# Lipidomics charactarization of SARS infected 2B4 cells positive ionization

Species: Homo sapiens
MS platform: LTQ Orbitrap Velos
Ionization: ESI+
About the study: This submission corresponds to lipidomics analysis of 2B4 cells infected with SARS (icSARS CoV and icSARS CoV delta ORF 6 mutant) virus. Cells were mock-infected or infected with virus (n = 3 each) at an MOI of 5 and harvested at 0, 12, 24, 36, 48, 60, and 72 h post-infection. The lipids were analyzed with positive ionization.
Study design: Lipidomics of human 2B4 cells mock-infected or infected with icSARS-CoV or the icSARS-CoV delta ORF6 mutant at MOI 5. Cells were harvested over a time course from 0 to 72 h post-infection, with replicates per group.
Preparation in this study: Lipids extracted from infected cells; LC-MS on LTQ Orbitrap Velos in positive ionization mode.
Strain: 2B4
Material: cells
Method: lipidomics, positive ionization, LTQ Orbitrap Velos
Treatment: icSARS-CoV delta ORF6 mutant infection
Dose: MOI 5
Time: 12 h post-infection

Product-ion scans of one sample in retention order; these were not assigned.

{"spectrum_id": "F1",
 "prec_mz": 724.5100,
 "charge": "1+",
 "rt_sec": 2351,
 "mzs": [359.261, 360.263, 361.258, 364.266, 365.255, 366.238, 583.534, 668.381, 706.543],
 "intensities": [16, 31, 23, 72, 100, 54, 4, 6, 37]}

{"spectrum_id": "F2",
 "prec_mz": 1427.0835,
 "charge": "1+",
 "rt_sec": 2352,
 "mzs": [705.662, 706.602, 707.647, 720.586, 721.606, 722.703, 734.666, 735.792, 736.723, 844.519, 845.733, 889.769, 890.729, 903.653, 904.715, 905.663, 1368.048, 1409.068],
 "intensities": [33, 74, 49, 50, 100, 46, 6, 4, 7, 2, 5, 2, 4, 45, 72, 59, 8, 3]}

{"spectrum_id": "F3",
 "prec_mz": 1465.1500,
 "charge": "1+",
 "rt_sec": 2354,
 "mzs": [705.637, 706.610, 707.612, 719.682, 720.636, 721.654, 732.577, 733.595, 746.636, 747.686, 758.635, 759.599, 760.621, 772.614, 773.707, 774.617, 890.630, 941.688, 942.675, 943.687, 1406.142],
 "intensities": [32, 72, 37, 2, 6, 2, 18, 21, 2, 4, 57, 100, 56, 5, 11, 6, 2, 30, 79, 70, 5]}

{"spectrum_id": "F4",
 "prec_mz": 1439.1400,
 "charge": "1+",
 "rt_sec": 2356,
 "mzs": [705.674, 706.650, 707.629, 719.682, 720.685, 721.703, 732.595, 733.592, 734.607, 746.656, 747.606, 748.585, 889.778, 890.716, 915.682, 916.682, 917.682, 1380.200],
 "intensities": [34, 75, 49, 3, 6, 4, 66, 100, 51, 5, 9, 4, 3, 3, 30, 85, 63, 3]}

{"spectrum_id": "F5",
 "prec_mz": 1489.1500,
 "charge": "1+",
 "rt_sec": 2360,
 "mzs": [704.898, 705.615, 706.664, 707.628, 719.574, 782.706, 783.662, 784.625, 785.578, 798.642, 887.793, 966.654, 967.682, 968.669],
 "intensities": [2, 53, 7, 3, 4, 6, 8, 100, 2, 10, 3, 6, 97, 3]}

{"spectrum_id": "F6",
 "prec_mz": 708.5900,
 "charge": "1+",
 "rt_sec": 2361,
 "mzs": [124.999, 184.072, 185.076, 186.076, 187.080],
 "intensities": [2, 100, 35, 25, 2]}

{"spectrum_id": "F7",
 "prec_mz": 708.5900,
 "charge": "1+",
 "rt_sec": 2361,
 "mzs": [184.001, 185.003, 186.012, 187.049, 690.618],
 "intensities": [100, 43, 31, 4, 8]}

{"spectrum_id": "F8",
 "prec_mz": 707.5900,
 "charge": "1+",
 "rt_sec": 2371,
 "mzs": [184.027, 185.015, 186.042, 689.630],
 "intensities": [100, 29, 10, 7]}

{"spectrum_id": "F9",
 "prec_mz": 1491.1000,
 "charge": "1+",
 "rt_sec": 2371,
 "mzs": [705.673, 706.679, 707.643, 732.608, 733.614, 746.670, 747.624, 758.585, 759.613, 772.601, 773.703, 784.709, 785.686, 786.598, 799.658, 915.827, 916.802, 941.760, 967.686, 968.742, 969.759, 1432.128],
 "intensities": [9, 27, 18, 90, 78, 10, 13, 79, 100, 12, 13, 27, 46, 19, 4, 8, 4, 3, 11, 34, 24, 7]}

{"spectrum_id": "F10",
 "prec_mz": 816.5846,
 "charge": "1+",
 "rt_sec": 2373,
 "mzs": [184.002, 506.353, 550.340, 605.635, 631.596, 675.572, 757.547, 798.639],
 "intensities": [100, 4, 17, 2, 21, 23, 2, 3]}

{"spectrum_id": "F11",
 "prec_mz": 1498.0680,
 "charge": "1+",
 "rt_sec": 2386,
 "mzs": [690.607, 705.989, 706.673, 707.604, 708.610, 714.713, 716.630, 732.676, 740.668, 746.689, 758.664, 766.568, 782.649, 790.670, 791.609, 792.657, 793.664, 808.624, 915.663, 974.744, 975.782, 976.747],
 "intensities": [45, 14, 37, 47, 23, 15, 31, 56, 48, 17, 43, 89, 28, 22, 63, 100, 25, 53, 14, 15, 28, 20]}

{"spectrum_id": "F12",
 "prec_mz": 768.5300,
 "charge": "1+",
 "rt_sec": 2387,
 "mzs": [184.024, 185.014, 625.586, 626.623, 627.547, 628.219, 709.519],
 "intensities": [18, 2, 9, 18, 100, 5, 6]}

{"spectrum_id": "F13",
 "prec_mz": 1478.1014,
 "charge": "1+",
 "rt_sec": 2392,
 "mzs": [720.597, 732.583, 734.663, 746.615, 758.586, 759.616, 760.610, 772.613, 903.671, 941.709, 1419.145],
 "intensities": [88, 31, 13, 39, 100, 2, 5, 15, 4, 6, 9]}

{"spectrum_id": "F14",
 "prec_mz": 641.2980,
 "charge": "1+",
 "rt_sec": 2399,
 "mzs": [249.290, 267.213, 339.961, 529.365, 584.398, 585.416, 622.728, 624.184],
 "intensities": [2, 53, 21, 3, 5, 35, 3, 100]}

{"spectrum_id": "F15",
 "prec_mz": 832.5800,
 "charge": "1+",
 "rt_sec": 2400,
 "mzs": [184.022, 184.918, 522.430, 550.320, 633.713, 647.741, 649.635, 772.582, 773.571],
 "intensities": [100, 3, 2, 2, 5, 4, 4, 11, 22]}

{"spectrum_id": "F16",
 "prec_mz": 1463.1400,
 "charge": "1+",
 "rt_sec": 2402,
 "mzs": [690.649, 704.692, 705.644, 716.682, 717.699, 719.700, 730.660, 731.661, 742.587, 743.616, 746.651, 747.647, 758.622, 759.652, 760.635, 772.617, 888.668, 929.716, 941.676, 942.654, 943.653, 1404.108],
 "intensities": [4, 7, 63, 11, 9, 6, 5, 5, 4, 3, 13, 6, 100, 15, 5, 11, 3, 9, 91, 7, 8, 3]}

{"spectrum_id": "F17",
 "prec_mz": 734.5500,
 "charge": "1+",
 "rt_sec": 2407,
 "mzs": [184.032, 185.023, 186.017],
 "intensities": [100, 27, 12]}

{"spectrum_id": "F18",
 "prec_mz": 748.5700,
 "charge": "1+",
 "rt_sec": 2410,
 "mzs": [184.014, 184.998, 186.001, 359.244, 361.268, 364.262, 385.316, 388.260, 390.278, 607.551, 730.534],
 "intensities": [100, 32, 13, 20, 4, 6, 3, 13, 83, 2, 16]}

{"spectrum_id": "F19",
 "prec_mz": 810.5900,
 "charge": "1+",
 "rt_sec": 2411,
 "mzs": [184.022, 184.999, 186.029],
 "intensities": [100, 14, 3]}

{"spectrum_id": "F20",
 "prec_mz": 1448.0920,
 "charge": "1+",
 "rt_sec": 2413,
 "mzs": [690.563, 704.571, 716.574, 732.560, 746.567, 758.584, 759.348, 772.632, 873.689, 941.656, 1389.146],
 "intensities": [84, 12, 11, 8, 3, 100, 5, 18, 4, 8, 7]}

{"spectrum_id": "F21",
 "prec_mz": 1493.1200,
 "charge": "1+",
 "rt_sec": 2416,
 "mzs": [721.645, 732.574, 733.630, 734.596, 735.607, 746.579, 747.578, 759.561, 760.601, 761.604, 772.622, 773.625, 929.684, 930.649, 1434.048],
 "intensities": [3, 2, 4, 5, 2, 94, 100, 4, 15, 17, 3, 5, 4, 7, 9]}

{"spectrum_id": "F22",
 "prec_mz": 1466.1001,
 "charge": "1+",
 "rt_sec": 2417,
 "mzs": [706.557, 707.640, 708.666, 720.610, 732.703, 733.587, 734.614, 746.617, 747.591, 748.642, 758.674, 759.702, 760.633, 903.709, 929.730, 1407.178],
 "intensities": [2, 3, 2, 83, 5, 9, 19, 100, 3, 2, 3, 4, 20, 5, 6, 7]}

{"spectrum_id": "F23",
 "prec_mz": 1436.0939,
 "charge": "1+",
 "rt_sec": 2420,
 "mzs": [690.559, 704.564, 716.580, 720.556, 746.585, 747.232, 760.624, 873.651, 929.712, 1377.051],
 "intensities": [84, 14, 8, 7, 100, 3, 14, 5, 9, 5]}

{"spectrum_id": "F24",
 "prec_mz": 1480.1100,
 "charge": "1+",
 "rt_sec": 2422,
 "mzs": [690.589, 720.577, 721.602, 722.655, 732.608, 733.601, 734.586, 735.615, 746.609, 747.613, 748.622, 758.696, 759.602, 760.626, 761.629, 762.681, 773.701, 774.666, 790.604, 804.732, 973.738, 1421.133],
 "intensities": [28, 31, 36, 18, 46, 88, 54, 8, 50, 100, 63, 25, 43, 40, 11, 10, 9, 6, 50, 9, 6, 12]}

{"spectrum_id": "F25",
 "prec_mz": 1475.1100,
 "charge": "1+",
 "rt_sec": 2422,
 "mzs": [690.585, 691.589, 692.696, 704.636, 705.631, 716.635, 717.619, 758.597, 759.604, 772.768, 773.706, 783.605, 784.638, 785.646, 786.459, 798.753, 799.749, 941.697, 955.688, 967.776, 968.708, 1416.125],
 "intensities": [75, 70, 3, 10, 11, 30, 23, 29, 27, 5, 4, 3, 83, 100, 3, 12, 13, 6, 3, 5, 9, 11]}

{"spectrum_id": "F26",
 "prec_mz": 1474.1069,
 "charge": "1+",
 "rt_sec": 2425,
 "mzs": [690.576, 691.573, 692.583, 704.602, 716.586, 730.615, 742.644, 758.611, 772.629, 782.667, 783.667, 784.619, 798.638, 873.677, 941.772, 967.681, 1415.105],
 "intensities": [72, 3, 3, 10, 27, 3, 3, 30, 4, 3, 4, 100, 14, 4, 3, 8, 8]}

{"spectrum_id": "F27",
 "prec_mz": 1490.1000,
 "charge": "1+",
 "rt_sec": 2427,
 "mzs": [705.636, 706.582, 718.688, 720.633, 732.585, 733.510, 743.655, 744.663, 746.698, 747.639, 758.594, 759.507, 772.611, 773.629, 784.599, 785.638, 798.703, 915.711, 941.713, 967.699, 968.752, 1431.178],
 "intensities": [7, 32, 3, 6, 94, 2, 3, 4, 16, 2, 100, 4, 18, 3, 49, 11, 7, 5, 6, 10, 10, 9]}

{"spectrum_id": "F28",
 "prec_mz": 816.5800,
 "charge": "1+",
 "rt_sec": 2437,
 "mzs": [184.057, 506.453, 550.360, 631.624, 674.608, 675.566, 756.553, 757.544, 772.523, 773.594],
 "intensities": [100, 3, 18, 8, 2, 9, 17, 10, 4, 2]}

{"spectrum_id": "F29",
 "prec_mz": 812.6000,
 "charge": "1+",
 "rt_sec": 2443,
 "mzs": [183.971, 184.970, 185.995, 627.554, 671.523, 753.511, 769.482],
 "intensities": [100, 20, 5, 7, 2, 11, 2]}

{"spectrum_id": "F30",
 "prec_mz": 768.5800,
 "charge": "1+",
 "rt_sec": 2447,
 "mzs": [184.018, 185.007, 186.012, 526.365, 527.357, 528.340, 585.519, 625.556, 626.581, 627.538, 628.223, 709.512],
 "intensities": [100, 19, 6, 3, 6, 3, 12, 5, 9, 67, 3, 69]}

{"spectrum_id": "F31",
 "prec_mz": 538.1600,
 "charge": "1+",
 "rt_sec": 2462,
 "mzs": [281.042, 282.048, 283.046, 504.166, 505.130, 520.172, 521.154],
 "intensities": [11, 8, 12, 12, 37, 39, 100]}

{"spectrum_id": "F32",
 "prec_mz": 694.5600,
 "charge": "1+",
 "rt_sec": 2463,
 "mzs": [184.021, 185.011, 186.019, 637.413, 638.438],
 "intensities": [100, 36, 15, 3, 23]}

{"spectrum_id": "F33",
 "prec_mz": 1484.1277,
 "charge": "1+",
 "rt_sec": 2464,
 "mzs": [691.595, 692.567, 706.590, 716.582, 717.600, 718.575, 731.720, 732.625, 766.585, 767.584, 768.587, 780.630, 782.575, 792.619, 793.610, 794.683, 806.634, 875.727, 901.636, 949.677, 975.660, 1425.090],
 "intensities": [3, 77, 11, 12, 16, 61, 2, 7, 49, 20, 12, 8, 3, 100, 7, 4, 17, 4, 3, 5, 9, 12]}

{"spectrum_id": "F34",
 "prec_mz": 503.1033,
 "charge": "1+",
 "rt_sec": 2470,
 "mzs": [91.057, 149.044, 167.054, 221.083, 239.093, 281.049, 299.060, 326.963, 341.015, 344.974, 359.026, 399.003, 415.033],
 "intensities": [6, 100, 30, 23, 10, 62, 94, 9, 12, 61, 22, 2, 33]}

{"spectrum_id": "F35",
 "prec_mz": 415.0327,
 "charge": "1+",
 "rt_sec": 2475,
 "mzs": [91.057, 119.085, 326.963, 344.974, 399.003, 415.033],
 "intensities": [8, 100, 13, 83, 3, 32]}

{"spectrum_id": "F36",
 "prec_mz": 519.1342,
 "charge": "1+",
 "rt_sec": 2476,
 "mzs": [149.044, 167.055, 221.082, 223.062, 225.040, 239.093, 262.250, 264.267, 265.270, 281.049, 283.027, 299.060, 324.977, 326.967, 341.016, 344.974, 359.025, 415.033, 463.370],
 "intensities": [35, 10, 7, 3, 3, 3, 4, 100, 20, 50, 2, 73, 3, 3, 5, 24, 7, 13, 2]}

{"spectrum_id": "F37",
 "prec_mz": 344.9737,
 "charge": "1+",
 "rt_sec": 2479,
 "mzs": [120.984, 145.145, 177.184, 179.200, 191.186, 201.045, 203.028, 233.068, 234.051, 270.287, 275.245, 282.259, 288.252, 289.208, 298.317, 301.245, 303.177, 313.180, 326.676, 327.290, 328.294, 328.991],
 "intensities": [9, 9, 4, 7, 7, 5, 5, 98, 5, 16, 4, 4, 56, 15, 10, 8, 6, 100, 19, 57, 8, 13]}

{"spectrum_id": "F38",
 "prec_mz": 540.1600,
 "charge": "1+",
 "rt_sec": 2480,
 "mzs": [149.044, 150.043, 151.040, 167.054, 169.051, 281.049, 282.050, 283.047, 284.047, 285.043, 299.060, 300.060, 301.057, 302.058, 303.055, 346.972, 347.972, 348.969, 361.023, 417.032, 418.033, 419.030],
 "intensities": [51, 13, 35, 18, 12, 18, 17, 67, 23, 27, 30, 26, 100, 35, 43, 22, 12, 20, 16, 19, 15, 56]}

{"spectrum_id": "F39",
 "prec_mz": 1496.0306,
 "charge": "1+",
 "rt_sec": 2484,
 "mzs": [494.368, 690.663, 692.716, 703.597, 704.585, 716.583, 730.582, 732.692, 733.700, 747.599, 748.574, 760.731, 764.523, 766.805, 780.631, 790.715, 792.660, 793.581, 804.760, 854.478, 976.758, 1437.205],
 "intensities": [17, 22, 33, 69, 54, 44, 78, 18, 19, 29, 21, 21, 32, 63, 73, 20, 100, 24, 65, 23, 54, 32]}

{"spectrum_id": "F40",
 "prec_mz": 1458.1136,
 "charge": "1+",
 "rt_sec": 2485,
 "mzs": [691.760, 692.597, 706.638, 716.688, 742.647, 766.603, 767.594, 780.612, 875.753, 949.682, 1399.072],
 "intensities": [3, 100, 13, 3, 4, 73, 4, 15, 3, 10, 6]}

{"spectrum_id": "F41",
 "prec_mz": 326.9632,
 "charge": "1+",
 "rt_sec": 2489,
 "mzs": [127.105, 175.080, 177.211, 217.204, 229.134, 239.230, 250.969, 253.280, 270.330, 271.202, 271.931, 281.286, 282.077, 283.278, 285.259, 291.358, 293.191, 299.161, 308.300, 309.228, 310.358, 326.965],
 "intensities": [2, 5, 4, 2, 2, 4, 49, 6, 4, 10, 2, 5, 2, 2, 4, 3, 2, 4, 4, 22, 4, 100]}

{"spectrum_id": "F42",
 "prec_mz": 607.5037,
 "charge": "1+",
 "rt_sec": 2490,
 "mzs": [261.192, 277.176, 279.223, 309.172, 495.273, 551.347, 589.524],
 "intensities": [3, 2, 60, 3, 9, 100, 8]}

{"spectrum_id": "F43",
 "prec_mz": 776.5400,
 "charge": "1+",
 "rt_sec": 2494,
 "mzs": [184.032, 385.266, 386.279, 387.283, 390.289, 391.275, 392.274, 577.552, 591.563, 635.570, 757.612, 758.577],
 "intensities": [4, 18, 34, 22, 69, 100, 53, 3, 5, 8, 4, 28]}

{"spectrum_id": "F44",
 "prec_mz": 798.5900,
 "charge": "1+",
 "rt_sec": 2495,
 "mzs": [184.022, 185.018, 186.018, 657.645, 754.531, 755.511],
 "intensities": [100, 13, 3, 2, 10, 7]}

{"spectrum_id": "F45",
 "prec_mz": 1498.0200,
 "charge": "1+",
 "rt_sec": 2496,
 "mzs": [692.621, 706.690, 716.581, 718.661, 720.567, 730.637, 732.573, 746.723, 766.597, 780.619, 782.733, 792.622, 793.701, 796.730, 806.578, 808.769, 915.702, 949.665, 965.570, 975.701, 976.728, 1439.185],
 "intensities": [4, 17, 16, 6, 3, 3, 89, 14, 100, 18, 17, 34, 8, 3, 9, 3, 7, 4, 4, 3, 4, 7]}

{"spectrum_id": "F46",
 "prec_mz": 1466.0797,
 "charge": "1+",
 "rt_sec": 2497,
 "mzs": [692.613, 693.584, 694.688, 706.666, 707.602, 718.642, 719.622, 720.667, 732.588, 733.696, 734.620, 746.683, 747.638, 748.723, 759.668, 760.704, 761.643, 762.724, 773.777, 774.694, 931.785, 1407.221],
 "intensities": [21, 24, 14, 13, 13, 54, 100, 70, 32, 42, 37, 54, 65, 39, 10, 27, 14, 9, 25, 12, 10, 14]}

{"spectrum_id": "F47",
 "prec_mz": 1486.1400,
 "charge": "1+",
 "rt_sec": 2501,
 "mzs": [692.589, 693.619, 694.611, 717.597, 718.623, 719.622, 720.617, 732.701, 742.614, 744.682, 766.631, 767.634, 768.629, 769.631, 781.722, 782.721, 792.643, 793.645, 794.653, 901.757, 951.727, 1427.116],
 "intensities": [21, 17, 11, 6, 85, 60, 40, 12, 8, 11, 31, 39, 100, 11, 6, 15, 12, 18, 24, 6, 7, 16]}

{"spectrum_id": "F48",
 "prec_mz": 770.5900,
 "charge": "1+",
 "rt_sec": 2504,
 "mzs": [184.052, 185.040, 186.044, 386.265, 487.239, 505.319, 629.555, 647.568, 711.554, 727.513, 728.172],
 "intensities": [71, 17, 5, 5, 2, 4, 22, 11, 2, 100, 4]}

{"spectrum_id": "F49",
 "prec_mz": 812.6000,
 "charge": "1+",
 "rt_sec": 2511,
 "mzs": [184.019, 185.002, 186.033, 627.582, 753.543, 769.507],
 "intensities": [100, 22, 6, 16, 5, 3]}

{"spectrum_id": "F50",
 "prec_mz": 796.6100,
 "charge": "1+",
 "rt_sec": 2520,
 "mzs": [184.046, 185.031, 186.033, 655.567, 753.543],
 "intensities": [100, 19, 5, 6, 15]}

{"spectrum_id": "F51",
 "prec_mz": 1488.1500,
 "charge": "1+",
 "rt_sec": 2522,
 "mzs": [716.566, 718.618, 719.637, 720.623, 732.679, 733.639, 734.646, 742.626, 744.715, 745.629, 746.633, 768.613, 769.644, 770.634, 772.718, 782.638, 783.733, 784.691, 902.750, 903.685, 952.756, 1429.190],
 "intensities": [11, 58, 89, 51, 7, 15, 7, 23, 14, 7, 25, 70, 100, 51, 13, 13, 15, 14, 7, 7, 8, 15]}

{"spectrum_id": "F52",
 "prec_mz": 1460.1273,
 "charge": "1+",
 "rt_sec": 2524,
 "mzs": [691.615, 692.651, 706.670, 716.657, 717.741, 718.606, 719.258, 732.624, 742.612, 743.742, 744.686, 756.637, 767.671, 768.639, 769.788, 782.696, 875.667, 901.780, 925.749, 951.755, 1401.176],
 "intensities": [2, 42, 7, 6, 3, 100, 4, 15, 74, 3, 10, 12, 2, 57, 3, 10, 2, 5, 8, 3, 10]}

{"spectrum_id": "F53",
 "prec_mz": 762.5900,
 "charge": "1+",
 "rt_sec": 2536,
 "mzs": [184.004, 185.007, 186.014, 359.318, 376.264, 378.240, 404.286, 577.555, 607.575, 621.529, 744.597],
 "intensities": [100, 28, 12, 2, 4, 6, 11, 18, 3, 4, 5]}

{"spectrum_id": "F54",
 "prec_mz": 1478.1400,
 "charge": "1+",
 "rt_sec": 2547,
 "mzs": [717.818, 718.637, 719.666, 720.665, 732.592, 734.618, 735.645, 743.687, 744.637, 758.651, 759.664, 760.642, 761.734, 774.653, 901.749, 943.704, 1419.240],
 "intensities": [4, 100, 5, 3, 14, 10, 3, 3, 16, 3, 4, 74, 2, 14, 2, 11, 7]}

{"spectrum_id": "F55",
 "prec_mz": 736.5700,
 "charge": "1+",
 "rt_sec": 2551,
 "mzs": [184.072, 185.076, 186.076],
 "intensities": [100, 26, 11]}

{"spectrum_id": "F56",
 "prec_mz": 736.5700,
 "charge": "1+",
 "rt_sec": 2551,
 "mzs": [184.008, 184.994, 185.996, 359.235, 378.229, 718.544],
 "intensities": [100, 31, 11, 3, 9, 2]}

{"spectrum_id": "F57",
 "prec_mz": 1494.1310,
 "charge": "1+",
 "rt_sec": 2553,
 "mzs": [733.808, 734.623, 735.616, 748.628, 760.606, 761.649, 774.637, 917.669, 943.680, 1435.148],
 "intensities": [4, 86, 2, 16, 100, 4, 13, 5, 5, 6]}

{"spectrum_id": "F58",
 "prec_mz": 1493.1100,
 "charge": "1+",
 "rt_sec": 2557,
 "mzs": [731.672, 732.595, 733.589, 734.587, 735.645, 746.750, 747.696, 748.754, 749.747, 758.615, 759.606, 760.620, 761.610, 762.630, 772.627, 773.696, 774.616, 775.629, 916.675, 943.655, 944.712, 1434.110],
 "intensities": [4, 82, 76, 35, 40, 15, 14, 5, 6, 33, 42, 88, 100, 6, 6, 7, 13, 15, 4, 7, 10, 19]}

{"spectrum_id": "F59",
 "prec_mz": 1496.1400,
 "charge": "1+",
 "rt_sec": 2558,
 "mzs": [734.606, 735.618, 736.635, 748.616, 749.622, 750.609, 760.632, 761.638, 762.647, 774.680, 775.630, 776.682, 917.734, 918.718, 919.761, 944.728, 945.685, 1437.222],
 "intensities": [55, 86, 51, 8, 15, 7, 50, 100, 59, 8, 13, 9, 3, 5, 3, 6, 6, 11]}

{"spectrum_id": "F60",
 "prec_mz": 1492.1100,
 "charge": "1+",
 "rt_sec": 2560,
 "mzs": [731.809, 732.606, 733.509, 734.622, 744.602, 746.708, 748.660, 758.641, 760.601, 761.596, 772.675, 774.681, 786.467, 817.765, 915.776, 941.702, 943.741, 944.801, 1433.308],
 "intensities": [11, 86, 2, 34, 2, 15, 8, 35, 100, 11, 5, 16, 3, 3, 6, 3, 13, 7, 10]}

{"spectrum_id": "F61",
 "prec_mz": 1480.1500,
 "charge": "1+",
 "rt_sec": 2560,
 "mzs": [718.609, 719.642, 720.628, 732.743, 733.738, 734.698, 735.628, 736.614, 744.711, 745.681, 746.651, 749.752, 760.653, 761.664, 762.648, 774.738, 775.634, 776.705, 943.615, 944.755, 945.754, 1421.178],
 "intensities": [65, 100, 78, 10, 14, 47, 26, 16, 26, 47, 55, 6, 54, 76, 41, 16, 12, 7, 7, 15, 9, 20]}

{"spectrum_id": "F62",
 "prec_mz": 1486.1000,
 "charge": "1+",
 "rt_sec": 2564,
 "mzs": [692.707, 718.598, 719.722, 720.636, 732.637, 742.762, 744.640, 754.716, 756.694, 758.671, 768.623, 769.561, 770.674, 782.707, 794.710, 795.847, 901.802, 909.999, 925.738, 927.604, 951.837, 1427.159],
 "intensities": [14, 100, 2, 3, 16, 13, 38, 2, 9, 4, 93, 4, 5, 15, 19, 3, 5, 2, 5, 2, 6, 8]}

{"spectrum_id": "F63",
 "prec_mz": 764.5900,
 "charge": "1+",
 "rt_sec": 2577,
 "mzs": [124.999, 184.072, 185.076, 186.076, 187.080],
 "intensities": [5, 100, 43, 43, 10]}
